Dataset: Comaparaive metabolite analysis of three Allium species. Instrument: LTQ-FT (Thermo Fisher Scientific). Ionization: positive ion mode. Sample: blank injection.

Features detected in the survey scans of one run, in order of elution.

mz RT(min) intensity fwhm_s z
224.012 25.38 1.7e5 14 -
306.999 25.38 8.7e4 12 -
224.012 25.44 1.8e5 7 -
241.074 25.50 1.3e5 50 -
306.999 25.53 6.4e4 7 1
224.012 25.59 1.4e5 18 -
235.180 25.62 2.5e5 7 -
235.181 25.83 2.5e5 11 -
235.180 25.89 2.7e5 27 -
224.012 25.95 9.6e4 12 -
241.074 26.01 1.1e5 7 -
378.036 26.04 2.9e5 7 -
241.074 26.10 1.2e5 15 -
235.180 26.22 2.9e5 16 -
380.032 26.25 1.5e5 47 -
241.075 26.28 9.9e4 13 -
224.012 26.38 9.9e4 20 -
235.181 26.40 2.7e5 9 1
241.074 26.40 1.4e5 11 -
235.180 26.68 2.8e5 34 -
224.185 26.71 6.8e4 13 -
235.181 26.74 2.4e5 7 -
282.101 26.79 5.8e4 39 -
241.074 26.82 1.4e5 32 -
224.186 26.82 8.7e4 17 -
224.012 26.88 8.5e4 27 -
241.074 27.09 1.5e5 16 1
241.075 27.21 1.4e5 11 -
377.041 27.21 5.9e4 255 -
235.180 27.27 3.0e5 30 -
315.093 27.36 1.1e5 66 -
224.012 27.36 9.4e4 27 -
235.181 27.47 2.5e5 7 -
282.101 27.47 5.3e4 9 -
241.075 27.50 1.5e5 7 -
224.012 27.59 9.3e4 16 -
282.101 27.59 7.3e4 35 -
241.074 27.68 1.6e5 35 1
224.012 27.77 6.7e4 7 -
224.012 27.85 9.8e4 28 -
235.180 27.94 3.2e5 44 -
377.041 28.12 5.8e4 9 -
235.180 28.15 3.1e5 21 1
241.074 28.15 1.9e5 40 -
379.038 28.15 8.3e4 180 -
224.012 28.35 1.0e5 26 -
224.012 28.44 8.8e4 9 -
235.180 28.50 2.9e5 19 -
282.101 28.50 7.8e4 28 -
378.036 28.55 3.0e5 7 -
235.180 28.79 3.0e5 17 1
810.373 28.79 6.4e4 1194 -
224.012 28.81 9.3e4 7 -
235.181 28.84 2.8e5 7 1
224.012 28.90 1.0e5 10 -
235.181 28.99 2.9e5 9 -
241.075 29.02 2.0e5 7 -
224.012 29.02 1.0e5 21 -
235.180 29.05 3.0e5 14 -
235.180 29.19 3.2e5 27 1
241.075 29.22 1.9e5 7 -
380.033 29.25 1.4e5 9 -
282.101 29.40 7.3e4 14 -
224.012 29.43 1.1e5 33 -
224.012 29.52 9.7e4 11 -
241.075 29.55 2.2e5 7 -
235.180 29.60 3.0e5 10 -
241.075 29.81 1.9e5 7 -
235.180 29.90 3.2e5 26 1
241.074 29.90 2.4e5 25 -
224.012 29.93 1.0e5 11 -
378.036 30.01 3.1e5 7 -
241.074 30.10 2.4e5 19 1
540.612 30.16 6.9e4 271 -
282.101 30.19 8.0e4 10 -
609.290 30.22 9.5e4 946 -
609.258 30.22 6.3e4 1117 -
235.180 30.25 3.0e5 19 1
241.075 30.25 2.2e5 7 -
377.041 30.25 6.4e4 93 -
224.012 30.33 1.2e5 30 -
241.074 30.54 2.5e5 16 -
235.181 30.68 2.9e5 12 1
241.074 30.77 2.5e5 26 -
377.041 30.80 6.2e4 26 -
224.012 30.85 1.3e5 28 -
540.946 30.85 5.9e4 81 -
235.180 30.94 3.2e5 50 -
377.041 31.19 5.8e4 8 -
235.180 31.22 3.1e5 10 1
241.074 31.22 2.6e5 18 -
282.101 31.22 1.0e5 13 -
235.181 31.28 2.8e5 7 -
235.180 31.41 2.8e5 8 1
378.036 31.50 3.4e5 7 -
241.074 31.55 3.0e5 37 1
282.101 31.55 1.2e5 8 -
235.180 31.63 3.0e5 15 1
224.012 31.66 1.4e5 17 -
282.101 31.66 1.1e5 35 -
377.041 31.69 6.0e4 68 -
224.012 31.75 1.1e5 7 -
235.180 31.78 2.8e5 10 -
235.180 31.89 3.0e5 9 -
223.064 31.95 5.3e4 33 -
235.181 32.05 2.8e5 9 -
241.075 32.05 2.5e5 7 1
241.074 32.19 3.1e5 28 -
235.180 32.19 3.0e5 28 1
540.612 32.19 6.0e4 205 -
224.012 32.22 1.4e5 30 -
609.289 32.22 1.0e5 109 -
380.033 32.31 1.3e5 12 -
282.101 32.34 1.0e5 14 -
235.181 32.39 2.5e5 7 -
282.101 32.48 1.3e5 13 -
223.064 32.55 6.1e4 20 -
264.090 32.55 5.4e4 33 -
235.180 32.58 2.9e5 37 1
377.041 32.58 5.8e4 44 -
241.075 32.67 3.1e5 8 1
315.093 32.79 3.2e5 7 -
235.181 32.88 2.7e5 7 -
224.012 32.88 1.5e5 11 -
241.074 32.91 3.3e5 22 -
224.012 32.98 1.4e5 8 -
282.101 33.04 1.3e5 35 -
469.353 33.04 6.1e4 101 -
235.181 33.10 2.5e5 8 -
241.074 33.13 3.0e5 13 -
241.075 33.20 3.2e5 8 -
224.012 33.20 1.4e5 9 -
241.074 33.29 3.1e5 9 -
282.101 33.29 1.3e5 38 -
235.180 33.39 3.0e5 30 -
223.064 33.42 6.2e4 11 -
243.071 33.45 5.5e4 19 -
241.074 33.48 3.4e5 30 -
223.063 33.48 5.8e4 9 -
224.012 33.51 1.4e5 11 1
223.064 33.73 6.8e4 36 -
224.012 33.79 1.5e5 23 -
235.180 33.86 3.1e5 21 -
282.101 33.86 1.4e5 11 1
241.074 33.89 3.4e5 28 -
377.041 33.92 6.1e4 106 -
609.289 34.01 9.6e4 15 -
378.036 34.07 3.3e5 7 -
224.012 34.07 1.7e5 19 -
236.184 34.13 5.3e4 67 -
235.180 34.23 2.8e5 22 -
224.012 34.23 1.3e5 7 -
316.092 34.29 1.0e5 119 -
223.063 34.29 7.1e4 7 -
235.180 34.32 3.1e5 22 -
282.101 34.38 1.5e5 58 -
223.064 34.38 6.8e4 13 -
241.075 34.41 3.3e5 7 1
609.260 34.41 6.2e4 53 -
235.181 34.47 2.5e5 7 -
243.071 34.53 5.4e4 64 -
241.074 34.59 3.8e5 49 -
241.075 34.65 3.5e5 7 -
224.012 34.68 1.8e5 29 -
235.180 34.71 3.0e5 16 -
223.064 34.80 7.4e4 34 -
242.074 34.89 6.3e4 51 -
224.012 34.95 1.6e5 13 -
282.101 34.95 1.4e5 7 -
223.064 34.95 6.0e4 5 -
235.181 35.04 2.7e5 7 -
378.036 35.07 3.4e5 7 -
223.064 35.07 6.6e4 15 -
241.074 35.10 3.7e5 29 -
235.180 35.10 3.1e5 33 -
241.075 35.20 3.2e5 7 1
235.180 35.23 3.3e5 11 -
608.071 35.26 9.1e4 173 -
282.101 35.29 1.6e5 24 1
609.260 35.32 6.1e4 43 -
224.012 35.35 1.5e5 9 -
241.074 35.41 3.6e5 16 -
223.064 35.41 7.0e4 22 -
243.071 35.41 5.8e4 58 -
235.180 35.47 3.1e5 20 1
224.012 35.50 1.7e5 27 -
534.052 35.50 1.2e5 340 -
377.041 35.50 6.1e4 54 -
282.101 35.53 1.5e5 36 -
264.090 35.53 5.6e4 27 -
241.074 35.62 3.6e5 9 1
242.074 35.62 5.4e4 23 -
224.012 35.71 1.7e5 31 -
264.090 35.71 7.5e4 16 -
235.180 35.77 3.1e5 22 -
317.090 35.80 6.7e4 202 -
235.180 35.95 3.3e5 16 1
236.184 36.07 6.3e4 16 -
224.012 36.10 8.4e4 7 -
317.090 36.19 7.5e4 20 -
540.946 36.19 6.3e4 53 -
224.012 36.31 7.2e4 9 -
380.032 36.37 1.9e5 102 -
810.433 36.37 5.3e4 190 -
235.180 36.40 3.9e5 29 1
235.180 36.48 3.7e5 21 1
253.086 36.56 3.4e6 7 1
224.012 36.59 6.3e4 23 -
235.181 36.65 3.1e5 6 -
861.357 36.65 2.0e5 16 -
605.088 36.65 1.9e5 15 1
294.112 36.65 6.6e4 13 -
253.086 36.67 7.5e6 13 1
505.164 36.67 2.1e6 10 1
254.089 36.67 1.3e6 13 1
506.174 36.67 6.6e4 15 -
435.063 36.67 6.4e4 16 -
532.123 36.67 6.3e4 10 -
658.162 36.70 2.1e5 13 2
862.361 36.73 9.3e4 16 -
266.232 36.81 2.1e5 10 -
249.206 36.81 1.3e5 10 1
266.232 36.86 1.9e5 10 1
316.092 36.89 1.2e5 44 -
280.248 36.89 5.6e4 17 -
235.180 36.95 3.5e5 14 -
224.012 36.95 7.2e4 15 -
266.233 37.00 1.9e5 16 -
224.012 37.00 9.0e4 28 -
609.260 37.03 6.8e4 78 1
317.090 37.09 7.7e4 64 -
253.086 37.12 5.5e4 19 -
316.093 37.18 1.3e5 63 1
235.180 37.34 3.9e5 28 1
810.399 37.34 7.7e4 29 -
224.012 37.37 8.6e4 21 -
235.180 37.60 4.0e5 28 -
378.036 37.70 3.6e5 8 -
609.261 37.93 5.9e4 16 -
378.036 37.96 3.8e5 8 -
235.180 37.99 4.0e5 42 -
224.012 38.29 7.2e4 8 -
235.180 38.46 3.9e5 20 -
224.012 38.49 8.5e4 42 -
235.181 38.79 3.5e5 8 -
235.180 38.98 3.9e5 16 -
316.092 39.05 1.6e5 48 -
235.181 39.18 3.8e5 8 1
224.012 39.22 8.2e4 20 -
378.036 39.28 4.0e5 8 -
316.093 39.32 1.7e5 30 -
235.180 39.38 4.3e5 47 1
811.920 39.45 8.4e4 658 -
540.947 39.61 7.3e4 31 -
236.184 39.64 6.9e4 13 -
540.612 39.70 8.2e4 249 -
235.181 39.80 4.0e5 8 -
224.012 39.86 7.7e4 21 -
537.149 40.02 9.9e4 183 1
235.180 40.06 4.3e5 13 -
609.291 40.09 1.2e5 38 -
540.947 40.09 7.0e4 42 -
235.181 40.12 4.6e5 17 -
379.038 40.12 9.3e4 788 -
224.012 40.15 8.6e4 23 -
537.150 40.41 1.0e5 42 -
391.109 40.41 6.8e4 199 -
235.181 40.44 4.4e5 21 1
376.042 40.47 5.3e4 23 -
224.012 40.72 7.8e4 82 -
609.291 40.79 1.3e5 55 -
235.180 40.85 4.4e5 36 -
316.098 40.88 6.6e4 20 -
224.012 40.91 5.4e4 9 -
224.012 41.19 6.5e4 7 -
810.433 41.25 5.7e4 436 -
235.180 41.28 4.4e5 32 1
316.093 41.44 2.0e5 47 -
235.181 41.69 4.1e5 7 1
315.093 41.88 9.2e5 330 -
235.180 41.91 4.7e5 26 -
379.038 41.91 9.6e4 37 -
810.903 42.00 8.4e4 26 -
469.354 42.00 6.8e4 210 -
682.090 42.03 6.6e4 227 -
224.012 42.03 6.2e4 28 -
236.184 42.06 7.2e4 43 -
316.096 42.13 1.9e5 45 1
317.090 42.25 1.2e5 308 -
235.180 42.28 4.7e5 28 -
315.096 42.28 9.1e4 23 -
537.150 42.35 1.5e5 110 -
391.109 42.35 8.6e4 47 -
224.012 42.35 6.3e4 24 -
315.089 42.35 5.3e4 79 -
235.181 42.47 5.0e5 15 -
235.181 42.59 5.1e5 11 -
540.947 42.84 9.3e4 80 -
236.184 42.84 7.8e4 37 -
235.181 42.93 5.2e5 35 -
235.181 43.24 5.5e5 18 1
480.157 43.33 7.4e4 147 -
540.948 43.42 9.5e4 335 -
235.181 43.48 5.4e5 20 1
463.131 43.60 4.5e5 239 -
235.183 43.60 6.0e4 16 -
235.181 43.75 5.8e5 29 1
555.175 43.87 6.0e4 157 -
235.181 43.94 5.5e5 13 1
390.112 43.97 1.6e5 345 -
235.181 44.09 5.5e5 11 -
379.039 44.21 1.0e5 157 1
463.131 44.25 4.8e5 35 -
235.183 44.25 5.7e4 11 -
235.180 44.30 5.9e5 15 1
469.354 44.43 6.8e4 140 -
236.184 44.49 7.8e4 7 -
463.131 44.52 5.0e5 24 1
390.112 44.64 1.7e5 28 -
464.131 44.70 1.3e5 17 -
236.184 44.74 9.3e4 17 -
463.131 44.89 5.1e5 18 -
391.109 44.89 9.5e4 140 -
469.354 44.89 7.5e4 54 -
235.181 44.98 6.1e5 52 -
464.131 45.01 1.5e5 26 -
389.112 45.04 6.2e5 443 1
609.272 45.14 2.2e5 33 -
391.109 45.14 1.0e5 26 -
480.158 45.14 8.1e4 148 1
235.183 45.20 6.2e4 7 -
810.434 45.29 5.6e4 74 -
235.181 45.35 5.8e5 17 1
235.181 45.42 6.4e5 9 1
390.112 45.48 1.8e5 11 -
463.124 45.48 6.8e4 56 -
235.181 45.54 6.1e5 7 -
390.112 45.67 1.9e5 21 -
464.131 45.67 1.5e5 17 -
465.128 45.70 1.1e5 65 -
554.176 45.76 1.7e5 205 -
236.184 45.79 9.7e4 46 -
469.354 45.88 6.2e4 28 -
235.181 46.10 7.0e5 57 -
380.034 46.19 2.0e5 15 -
469.354 46.22 5.7e4 9 -
463.131 46.25 5.7e5 44 1
391.109 46.28 9.9e4 22 -
463.124 46.28 6.8e4 35 -
390.112 46.31 1.9e5 26 -
380.033 46.53 2.6e5 35 -
391.109 46.56 1.1e5 28 -
1102.702 46.56 6.9e4 984 -
389.119 46.71 5.9e4 7 -
235.181 46.77 6.5e5 7 1
810.400 46.84 1.1e5 867 -
235.181 46.99 7.0e5 7 1
464.131 47.02 1.6e5 7 -
609.292 47.02 1.4e5 361 -
379.039 47.02 1.2e5 105 -
480.158 47.02 7.6e4 176 1
469.355 47.02 6.9e4 66 -
463.125 47.08 7.7e4 24 -
235.181 47.11 7.7e5 24 1
540.613 47.20 9.6e4 551 1
1101.697 47.20 9.5e4 1509 -
380.034 47.30 2.1e5 11 -
554.177 47.36 2.3e5 113 -
376.040 47.39 7.2e5 9 -
464.131 47.39 1.8e5 22 -
465.128 47.39 1.3e5 85 -
463.125 47.45 8.8e4 11 -
463.132 47.48 6.8e5 245 -
538.150 47.48 9.5e4 479 -
235.181 47.54 6.3e5 9 -
376.039 47.66 7.7e5 8 1
380.033 47.66 2.7e5 71 -
463.125 47.76 7.7e4 24 1
376.039 47.94 7.1e5 8 -
236.185 48.07 9.0e4 11 -
379.039 48.13 1.3e5 39 -
235.181 48.16 8.1e5 52 -
463.125 48.26 8.7e4 15 1
376.040 48.32 7.6e5 9 -
236.184 48.32 1.2e5 47 -
376.032 48.38 5.6e4 44 -
537.151 48.41 3.0e5 577 -
463.137 48.44 6.1e4 294 -
235.181 48.50 6.1e5 7 -
376.039 48.54 7.5e5 11 -
464.131 48.54 1.8e5 111 -
463.125 48.54 8.6e4 26 1
235.181 48.69 7.3e5 9 -
380.033 48.69 2.5e5 25 -
539.148 48.75 6.6e4 366 -
235.181 48.78 8.2e5 35 -
609.292 48.81 1.5e5 83 -
235.181 48.93 8.4e5 24 1
376.040 48.93 7.3e5 11 -
379.039 48.99 1.2e5 42 -
